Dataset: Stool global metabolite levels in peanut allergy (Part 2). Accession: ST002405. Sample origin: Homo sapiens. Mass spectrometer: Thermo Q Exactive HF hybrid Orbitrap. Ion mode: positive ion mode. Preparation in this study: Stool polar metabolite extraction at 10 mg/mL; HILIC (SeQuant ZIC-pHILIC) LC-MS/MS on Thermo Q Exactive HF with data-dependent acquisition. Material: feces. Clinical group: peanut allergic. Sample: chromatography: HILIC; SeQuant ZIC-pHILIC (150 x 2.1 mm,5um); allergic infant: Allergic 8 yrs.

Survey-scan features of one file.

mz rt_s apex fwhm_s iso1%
355.199 565 4.5e5 24 -
297.143 565 3.0e5 18 -
116.085 566 7.6e5 18 -
116.057 566 7.4e5 14 -
116.087 566 6.6e5 16 -
157.098 566 6.1e5 16 -
115.798 566 5.5e5 19 -
147.115 566 5.5e5 13 -
116.088 566 5.1e5 7 -
116.345 566 4.9e5 19 -
254.137 566 4.5e5 13 -
115.981 566 3.2e5 13 -
116.161 566 2.8e5 11 -
146.097 566 2.0e5 13 -
116.148 566 1.6e5 11 -
178.107 568 4.8e5 10 -
146.054 568 2.8e5 10 -
312.162 568 2.7e5 10 -
166.086 568 2.4e5 8 -
146.538 568 2.0e5 13 -
86.363 568 2.0e5 13 -
243.144 570 5.5e5 14 -
71.069 570 5.4e5 21 -
128.107 570 4.1e5 10 -
121.081 570 3.4e5 11 -
267.133 570 3.3e5 28 -
196.060 570 3.0e5 15 -
228.124 570 2.6e5 13 -
225.122 570 2.1e5 32 -
360.200 571 8.9e5 11 11
209.117 571 5.8e5 16 -
204.097 571 5.0e5 15 -
243.146 571 4.5e5 19 -
182.125 571 4.2e5 16 -
355.185 571 3.7e5 20 -
214.118 571 3.4e5 20 -
306.153 571 3.3e5 29 -
300.345 571 2.7e5 21 -
257.124 571 2.5e5 11 -
292.102 571 2.3e5 10 -
297.146 571 2.3e5 19 -
360.203 573 7.1e5 11 14
204.099 573 5.7e5 10 -
248.148 573 5.7e5 20 25
355.188 573 5.1e5 10 -
344.200 573 4.9e5 15 14
219.134 573 4.0e5 15 -
228.122 573 3.1e5 6 -
242.101 573 2.8e5 18 -
217.156 573 2.7e5 21 -
181.122 573 2.7e5 10 -
242.103 573 2.6e5 21 -
196.061 573 2.6e5 10 -
263.167 573 2.3e5 13 -
261.108 573 2.3e5 10 -
247.165 573 2.2e5 21 -
116.104 573 2.1e5 22 -
270.097 573 2.1e5 11 -
192.086 573 2.0e5 13 -
116.022 573 1.7e5 10 -
121.102 574 7.8e5 15 -
267.121 574 6.9e5 15 -
267.119 574 6.6e5 13 -
248.150 574 5.9e5 21 24
259.091 574 4.9e5 11 -
272.123 574 4.0e5 13 -
147.044 574 3.9e5 13 -
191.107 574 3.8e5 10 -
234.146 574 3.6e5 8 -
232.153 574 3.4e5 13 -
244.155 574 3.0e5 11 -
210.076 574 3.0e5 18 -
214.120 574 3.0e5 16 -
202.082 574 2.8e5 11 -
318.130 574 2.5e5 8 -
246.140 574 2.5e5 11 -
226.090 574 2.5e5 13 -
163.112 574 2.4e5 8 -
244.153 574 2.1e5 13 -
248.123 574 2.0e5 18 -
314.207 574 1.9e5 10 -
313.149 574 1.7e5 16 -
207.098 574 1.7e5 18 -
195.077 574 1.7e5 20 -
243.135 576 8.9e5 16 15
230.140 576 8.3e5 7 -
119.050 576 4.9e5 16 -
182.036 576 4.7e5 19 -
171.113 576 4.6e5 13 -
258.096 576 4.3e5 19 -
91.055 576 3.6e5 20 -
281.148 576 3.2e5 21 -
234.144 576 2.6e5 18 -
185.104 576 2.5e5 15 -
139.018 576 2.4e5 13 -
317.220 576 2.3e5 21 -
273.116 576 2.3e5 13 -
291.154 576 2.1e5 18 -
327.156 576 2.1e5 16 -
288.191 576 2.1e5 8 -
